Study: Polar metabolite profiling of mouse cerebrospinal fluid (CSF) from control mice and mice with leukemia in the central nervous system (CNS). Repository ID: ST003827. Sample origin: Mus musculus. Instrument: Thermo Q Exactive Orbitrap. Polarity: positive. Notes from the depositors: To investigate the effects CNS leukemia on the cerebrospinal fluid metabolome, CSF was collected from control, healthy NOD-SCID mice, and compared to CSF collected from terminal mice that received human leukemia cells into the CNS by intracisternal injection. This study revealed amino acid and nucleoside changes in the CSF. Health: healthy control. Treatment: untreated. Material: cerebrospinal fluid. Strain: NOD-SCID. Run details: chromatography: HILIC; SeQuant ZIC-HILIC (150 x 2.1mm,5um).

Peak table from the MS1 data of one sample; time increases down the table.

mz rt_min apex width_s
139.067 3.63 2.1e5 8
113.074 3.66 2.5e6 16
873.920 3.66 1.4e6 36
482.905 3.66 1.0e6 25
156.077 3.66 6.3e5 14
226.071 3.66 5.7e5 75
207.076 3.66 5.3e5 27
113.058 3.66 4.7e5 11
114.077 3.66 4.6e5 14
185.064 3.66 4.1e5 16
375.091 3.66 4.1e5 22
211.140 3.66 3.7e5 36
359.107 3.66 2.9e5 49
409.037 3.66 2.6e5 16
905.891 3.66 2.5e5 19
122.060 3.66 2.5e5 41
232.100 3.66 2.4e5 38
572.008 3.66 2.4e5 21
141.138 3.66 2.3e5 30
452.927 3.68 1.1e6 22
145.072 3.68 8.7e5 17
560.041 3.68 4.0e5 41
298.111 3.68 4.0e5 22
342.081 3.68 3.6e5 33
387.055 3.68 2.8e5 25
116.045 3.68 2.5e5 11
484.900 3.68 2.3e5 8
113.104 3.71 1.0e6 10
113.080 3.71 5.0e5 14
289.072 3.71 4.1e5 8
191.048 3.71 3.7e5 13
113.086 3.71 3.0e5 11
248.076 3.73 1.3e6 17
113.040 3.73 7.6e5 13
127.082 3.73 6.1e5 21
846.903 3.73 5.1e5 22
322.107 3.73 4.5e5 6
173.044 3.73 2.9e5 21
377.145 3.73 2.5e5 22
358.112 3.73 2.2e5 73
191.164 3.73 2.1e5 10
112.095 3.73 2.1e5 11
323.103 3.76 1.4e6 11
451.936 3.76 1.3e6 25
172.079 3.76 8.3e5 30
113.077 3.76 5.5e5 24
874.923 3.76 5.4e5 30
312.129 3.76 3.6e5 24
198.087 3.76 3.4e5 14
268.117 3.76 3.2e5 51
127.125 3.76 2.4e5 8
152.082 3.76 2.0e5 21
157.072 3.76 1.9e5 16
453.931 3.76 1.6e5 6
99.055 3.79 2.1e6 14
235.007 3.79 8.0e5 17
268.049 3.79 6.9e5 11
478.952 3.79 6.3e5 48
182.117 3.79 5.8e5 16
251.083 3.79 5.8e5 9
141.102 3.79 4.6e5 14
278.144 3.79 3.8e5 40
157.030 3.79 3.8e5 11
118.050 3.79 3.7e5 55
252.034 3.79 3.0e5 11
390.045 3.79 2.6e5 11
168.113 3.79 2.5e5 21
268.092 3.79 1.6e5 25
115.039 3.81 1.8e6 19
125.082 3.81 1.2e6 14
121.039 3.81 1.2e6 25
127.050 3.81 7.9e5 13
124.087 3.81 7.5e5 59
113.023 3.81 5.8e5 11
286.072 3.81 4.6e5 11
229.064 3.81 4.3e5 17
369.092 3.81 4.0e5 52
200.102 3.81 3.9e5 19
86.096 3.81 2.8e5 19
196.080 3.81 2.3e5 22
847.904 3.81 2.1e5 22
211.107 3.81 1.9e5 19
234.011 3.81 1.9e5 14
226.180 3.81 1.8e5 24
144.078 3.81 1.6e5 13
144.138 3.81 1.6e5 16
186.185 3.81 1.6e5 13
217.107 3.81 1.4e5 21
231.097 3.84 1.6e6 46
239.138 3.84 9.4e5 146
158.190 3.84 8.1e5 22
395.088 3.84 5.2e5 14
326.086 3.84 2.8e5 36
284.123 3.84 2.6e5 43
876.919 3.84 2.2e5 24
273.071 3.84 2.1e5 14
96.044 3.84 1.8e5 25
154.069 3.84 1.6e5 14
269.076 3.84 1.5e5 11
315.108 3.84 1.4e5 24
150.055 3.87 1.6e6 19
170.092 3.87 6.0e5 17
345.081 3.87 4.3e5 52
197.055 3.87 4.2e5 21
148.077 3.87 2.0e5 33
205.082 3.87 2.0e5 24
229.118 3.89 7.9e5 63
155.045 3.89 6.8e5 81
325.102 3.92 2.4e5 25
305.134 3.92 1.7e5 16
240.086 3.95 1.3e6 19
136.061 3.95 3.9e5 65
275.076 3.95 2.8e5 24
241.150 3.97 4.1e5 49
231.133 3.97 2.6e5 36
214.107 3.97 2.4e5 29
197.128 3.97 2.2e5 24
235.100 3.97 2.1e5 86
265.081 3.97 1.8e5 44
257.187 3.97 1.7e5 16
179.081 4.00 8.3e5 32
258.073 4.00 7.3e5 68
189.087 4.00 7.2e5 24
404.118 4.00 7.1e5 35
172.066 4.00 5.6e5 19
155.053 4.00 3.9e5 21
191.081 4.00 3.2e5 29
175.083 4.00 3.1e5 10
312.118 4.00 2.5e5 41
260.112 4.00 2.4e5 27
228.105 4.00 2.2e5 33
203.074 4.00 2.1e5 8
308.097 4.00 1.8e5 10
249.086 4.00 1.7e5 16
191.164 4.00 1.5e5 6
114.055 4.02 1.7e6 22
217.081 4.02 1.3e6 54
252.107 4.02 1.3e6 25
268.103 4.02 1.1e6 19
160.133 4.02 1.0e6 25
257.065 4.02 8.5e5 59
172.054 4.02 6.6e5 17
445.951 4.02 3.8e5 46
164.082 4.02 2.6e5 17
215.055 4.02 1.9e5 21
178.050 4.02 1.8e5 16
293.076 4.02 1.6e5 40
180.102 4.02 1.6e5 16
250.037 4.02 1.6e5 13
298.111 4.02 1.5e5 14
257.062 4.05 8.3e5 68
172.052 4.05 6.9e5 17
234.133 4.05 4.4e5 63
173.057 4.05 3.9e5 19
301.138 4.05 2.7e5 27
172.000 4.05 2.2e5 11
232.027 4.05 2.1e5 16
205.133 4.08 2.3e5 13
184.206 4.08 1.7e5 21
228.098 4.08 1.6e5 19
198.057 4.08 1.6e5 10
428.274 4.08 1.4e5 13
230.065 4.10 2.0e6 22
448.975 4.10 1.6e6 67
445.945 4.10 5.3e5 63
257.094 4.10 3.6e5 22
233.084 4.10 2.5e5 19
172.120 4.10 2.4e5 19
342.100 4.10 2.2e5 78
257.186 4.10 2.1e5 11
446.018 4.10 1.8e5 24
339.070 4.10 1.7e5 24
168.089 4.10 1.6e5 25
184.079 4.10 1.5e5 17
449.967 4.13 4.1e5 57
74.060 4.16 2.0e6 14
172.001 4.16 1.5e5 13
238.071 4.18 2.0e5 40
841.947 4.21 9.2e5 49
151.086 4.21 8.3e5 67
214.118 4.21 3.2e5 46
352.065 4.21 2.5e5 22
112.050 4.21 2.5e5 14
210.076 4.21 2.2e5 71
380.097 4.21 1.9e5 17
163.050 4.21 1.7e5 17
138.055 4.24 2.0e6 17
259.081 4.24 1.6e6 71
341.097 4.24 1.2e6 86
410.940 4.24 9.7e5 63
300.071 4.24 6.7e5 30
282.060 4.24 4.3e5 27
206.083 4.24 3.1e5 22
218.065 4.24 2.5e5 48
843.945 4.24 2.5e5 55
206.066 4.24 2.0e5 21
245.149 4.24 2.0e5 62
817.930 4.24 2.0e5 29
181.060 4.24 1.9e5 22
302.070 4.24 1.7e5 13
180.078 4.24 1.7e5 22
324.070 4.24 1.7e5 21
184.097 4.24 1.6e5 27
332.116 4.24 1.4e5 16
257.087 4.26 5.5e5 59
143.035 4.26 4.4e5 19
331.130 4.26 3.7e5 13
298.102 4.26 2.4e5 29
136.039 4.26 2.1e5 76
116.107 4.26 1.7e5 19
215.138 4.26 1.7e5 21
345.128 4.26 1.6e5 41
144.078 4.29 1.5e6 22
143.075 4.29 1.2e6 16
143.086 4.29 1.1e6 22
144.087 4.29 4.7e5 16
355.074 4.29 4.2e5 13
189.123 4.29 1.9e5 27
419.314 4.29 1.4e5 27
221.058 4.32 3.4e5 17
446.003 4.32 3.0e5 54
126.066 4.32 2.9e5 27
180.077 4.32 2.3e5 27
145.985 4.32 1.9e5 41
383.217 4.32 1.7e5 22
112.063 4.32 1.7e5 24
143.094 4.32 1.6e5 11
311.087 4.32 1.6e5 30
204.106 4.32 1.6e5 13
242.065 4.34 8.7e5 43
260.076 4.34 7.5e5 87
221.121 4.34 5.9e5 100
262.201 4.34 5.2e5 14
491.982 4.34 3.7e5 87
143.072 4.34 2.5e5 13
133.076 4.34 2.5e5 70
222.079 4.34 2.2e5 41
94.052 4.34 1.9e5 17
285.060 4.34 1.7e5 19
134.117 4.34 1.7e5 14
107.060 4.37 2.0e6 22
287.075 4.37 1.1e6 11
271.092 4.37 1.1e6 29
303.070 4.37 7.3e5 24
302.086 4.37 5.2e5 41
143.127 4.37 5.2e5 19
185.044 4.37 5.0e5 24
238.092 4.37 4.1e5 21
143.091 4.37 3.3e5 21
227.066 4.37 3.3e5 43
139.039 4.37 3.3e5 27
145.088 4.37 3.1e5 22
247.081 4.37 2.8e5 70
143.070 4.37 2.7e5 24
257.186 4.37 2.4e5 27
260.084 4.37 2.4e5 52
236.112 4.37 2.1e5 9
204.058 4.37 2.0e5 25
869.942 4.37 2.0e5 32
367.076 4.37 1.9e5 11
428.951 4.37 1.7e5 11
312.070 4.37 1.6e5 16
173.044 4.37 1.5e5 14
112.039 4.39 1.8e6 22
143.076 4.39 1.3e6 22
157.049 4.39 6.9e5 16
215.066 4.39 5.7e5 54
444.031 4.39 3.8e5 27
175.107 4.39 3.0e5 43
298.120 4.39 2.0e5 11
143.087 4.42 1.4e6 21
187.071 4.42 1.2e6 19
164.092 4.42 7.4e5 25
269.076 4.42 3.8e5 19
570.046 4.42 2.5e5 21
269.065 4.42 2.1e5 24
203.055 4.45 1.7e6 27
272.123 4.45 2.2e5 41
399.082 4.45 2.0e5 17
126.074 4.47 1.7e6 32
295.109 4.47 1.7e6 25
115.069 4.47 1.3e6 6
148.087 4.47 8.4e5 9
245.076 4.47 5.5e5 30
115.086 4.47 5.1e5 8
143.089 4.47 4.8e5 24
294.113 4.47 3.8e5 14
201.123 4.47 3.6e5 32
602.019 4.47 3.1e5 21
357.129 4.47 2.5e5 21
221.084 4.47 1.6e5 14
143.062 4.47 1.5e5 16
193.060 4.47 1.5e5 16
375.091 4.47 1.4e5 13
243.049 4.53 1.1e6 14
218.138 4.53 9.7e5 32
199.071 4.53 7.5e5 55
184.108 4.53 6.9e5 52
842.950 4.53 3.1e5 62
114.070 4.53 3.0e5 16
257.094 4.53 2.8e5 35
113.023 4.53 2.7e5 27
231.069 4.53 2.4e5 14
299.104 4.53 2.2e5 14
296.076 4.53 1.9e5 38
401.070 4.53 1.7e5 21
459.974 4.53 1.6e5 33
218.085 4.53 1.6e5 10
356.096 4.53 1.6e5 33
191.164 4.53 1.4e5 25
158.081 4.55 9.2e5 71
166.072 4.55 8.1e5 19
115.063 4.55 6.4e5 17
327.118 4.55 5.7e5 30
174.095 4.55 4.5e5 19
284.075 4.55 3.7e5 70
130.122 4.55 3.2e5 6
188.111 4.55 3.0e5 14
122.060 4.55 2.4e5 24
168.174 4.55 1.5e5 9
112.112 4.58 1.6e5 43
128.034 4.61 9.3e5 21
182.044 4.61 1.9e5 57
210.133 4.61 1.9e5 14
223.107 4.61 1.7e5 13
178.071 4.63 2.8e5 43
256.967 4.63 1.8e5 36
129.104 4.66 2.2e6 6
88.076 4.66 1.3e6 13
224.055 4.66 1.2e6 38
164.082 4.66 8.0e5 13
272.076 4.66 6.6e5 40
270.116 4.66 6.3e5 43
258.169 4.66 5.2e5 11
346.112 4.66 2.5e5 73
252.089 4.66 2.3e5 40
413.099 4.66 2.2e5 14
126.068 4.66 2.0e5 24
118.082 4.66 1.4e5 14
243.060 4.68 6.8e5 48
140.143 4.68 5.2e5 14
299.123 4.68 4.5e5 32
259.044 4.68 1.8e5 33
278.086 4.71 2.4e6 17
157.061 4.71 1.9e6 22
216.086 4.71 1.3e6 95
304.102 4.71 6.6e5 52
200.055 4.71 4.2e5 62
328.102 4.71 2.4e5 29
305.086 4.71 2.2e5 41
350.107 4.71 2.2e5 24
257.185 4.71 1.9e5 19
241.154 4.74 1.4e6 32
301.102 4.74 5.8e5 92
257.058 4.74 2.8e5 13
227.113 4.74 2.1e5 25
312.118 4.74 1.6e5 25
145.049 4.74 1.5e5 41
208.108 4.74 1.4e5 35
272.112 4.74 1.4e5 14
143.053 4.76 2.2e5 71
817.930 4.76 1.9e5 33
414.042 4.76 1.8e5 25
282.117 4.76 1.8e5 33
146.117 4.76 1.5e5 25
133.069 4.76 1.4e5 36
229.154 4.79 9.1e5 30
193.083 4.79 1.5e5 14
334.112 4.82 1.2e6 27
165.066 4.82 9.4e5 29
181.053 4.82 2.1e5 21
225.058 4.82 1.4e5 25
403.004 4.82 1.4e5 22
187.107 4.84 2.5e6 33
138.055 4.84 2.0e6 14
140.107 4.84 4.1e5 11
322.112 4.84 3.5e5 30
247.092 4.87 1.2e6 27
240.078 4.87 8.5e5 6
154.097 4.87 7.9e5 24
254.094 4.87 5.4e5 6
233.091 4.87 3.5e5 51
125.015 4.87 2.4e5 16
364.989 4.87 1.5e5 51
248.123 4.87 1.4e5 11
120.102 4.90 2.1e6 11
221.092 4.90 9.2e5 30
131.049 4.90 2.3e5 24
186.087 4.90 1.9e5 25
134.027 4.90 1.4e5 27
288.090 4.90 1.4e5 49
149.060 4.92 3.8e5 24
207.112 4.92 2.7e5 22
154.159 4.92 2.3e5 14
238.070 4.92 2.1e5 36
175.116 4.92 2.1e5 19
335.116 4.92 1.8e5 24
128.101 4.95 1.6e6 24
233.113 4.95 8.7e5 38
206.044 4.95 3.9e5 40
